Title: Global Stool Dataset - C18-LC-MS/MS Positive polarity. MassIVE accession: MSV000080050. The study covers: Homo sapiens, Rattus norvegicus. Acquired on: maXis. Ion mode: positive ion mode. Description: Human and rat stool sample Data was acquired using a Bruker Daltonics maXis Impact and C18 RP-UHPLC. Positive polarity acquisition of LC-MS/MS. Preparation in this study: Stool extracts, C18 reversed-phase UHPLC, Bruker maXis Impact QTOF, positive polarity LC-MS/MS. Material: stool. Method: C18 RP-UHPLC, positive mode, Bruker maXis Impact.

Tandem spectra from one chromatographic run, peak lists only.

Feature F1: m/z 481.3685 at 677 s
132.1099	10
148.1219	10
152.0767	10
165.0929	28
177.1171	10
188.1532	10
203.1823	11
215.1850	15
221.1528	11
225.0415	13
253.0731	10
297.0790	13
299.0636	19
300.0675	16
357.2786	21
358.2837	14
479.3052	9
481.3693	100

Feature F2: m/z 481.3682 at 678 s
132.1008	16
135.1129	14
144.0879	14
152.0130	13
165.0893	13
179.0786	19
183.0573	13
207.1380	14
248.8630	16
261.1829	14
281.0515	16
282.1455	14
313.1147	13
329.2581	18
343.0919	14
357.2813	36
401.2703	14
481.3672	100

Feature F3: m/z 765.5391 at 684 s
53.0402	13
127.0574	13
180.0996	19
215.1333	12
217.1087	12
275.0719	13
282.9840	13
335.2469	12
359.1100	12
360.1278	13
385.9265	17
386.0515	13
418.1989	13
421.2096	12
516.6564	13
711.0805	12
725.1534	13
765.5377	100

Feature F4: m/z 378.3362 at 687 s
108.0430	19
109.0311	11
118.9198	11
130.0820	12
135.1124	11
136.0407	100
137.0412	27
137.1291	11
138.0570	20
139.9990	13
182.1273	12
189.0648	12
269.0231	12
322.2050	13
334.2772	17
341.1616	11
360.2568	32
378.3358	31

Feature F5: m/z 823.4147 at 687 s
180.0863	7
210.0817	7
283.0168	7
287.1220	6
339.2221	7
341.2387	6
349.1417	7
405.2817	6
431.3257	6
435.2149	6
488.2943	6
560.5089	10
560.5549	6
561.5143	7
579.5090	9
795.3947	8
821.5535	12
823.4140	100

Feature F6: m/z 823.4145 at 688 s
121.1039	8
124.0794	6
169.0779	6
175.1406	6
229.0574	6
323.1399	5
339.2258	5
348.2980	7
469.3357	5
493.2924	7
499.3237	10
560.5118	16
578.5428	7
582.3500	5
620.6383	6
795.3881	14
820.5413	6
823.4139	100

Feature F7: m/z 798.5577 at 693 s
114.1329	6
252.2656	6
284.3007	6
294.2784	10
312.2867	14
325.1944	6
351.2516	10
400.0123	6
469.2876	6
469.3233	8
505.2926	6
518.5053	7
536.5057	7
538.5225	100
539.5262	60
539.5944	6
540.5331	8
543.3090	7

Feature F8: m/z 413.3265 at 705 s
93.0683	14
105.0783	13
119.0910	18
125.1021	11
127.1155	12
136.0399	31
152.0369	19
156.1951	11
199.0797	11
208.0638	11
223.1007	14
239.0523	11
264.1190	11
276.0912	11
279.1880	10
316.1959	11
326.0588	11
413.3287	100

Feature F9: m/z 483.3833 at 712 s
74.9246	6
119.0953	5
140.0717	6
168.1020	8
181.0716	5
208.1784	6
209.1347	7
299.2476	5
301.1556	5
302.1844	6
334.7953	6
395.2834	6
429.1274	6
452.3682	5
453.3769	14
481.3732	8
481.4676	6
483.3847	100

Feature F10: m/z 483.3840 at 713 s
109.0455	6
123.1157	6
129.0975	7
132.0800	6
159.0124	6
164.8654	7
191.0568	6
197.1938	6
225.0675	6
281.1143	6
315.2316	7
335.1774	6
345.1525	6
437.2860	6
453.3701	13
454.3779	10
481.3703	19
483.3829	100

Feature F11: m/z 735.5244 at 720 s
102.0702	15
162.2092	15
177.0528	13
209.1232	13
293.0565	13
298.1436	15
335.1373	13
337.1055	13
339.0315	15
350.2343	14
356.2415	15
379.2839	17
382.7347	13
403.3190	14
404.2856	17
481.3524	14
716.0925	16
735.5255	100

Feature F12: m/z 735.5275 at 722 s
109.9816	13
146.0942	10
148.1169	11
180.0675	10
180.1102	11
191.7692	12
198.0210	9
310.2194	12
311.1057	10
313.2762	13
341.1687	10
403.3909	10
417.2247	10
443.7194	11
450.2542	11
461.6929	11
510.1929	10
735.5243	100
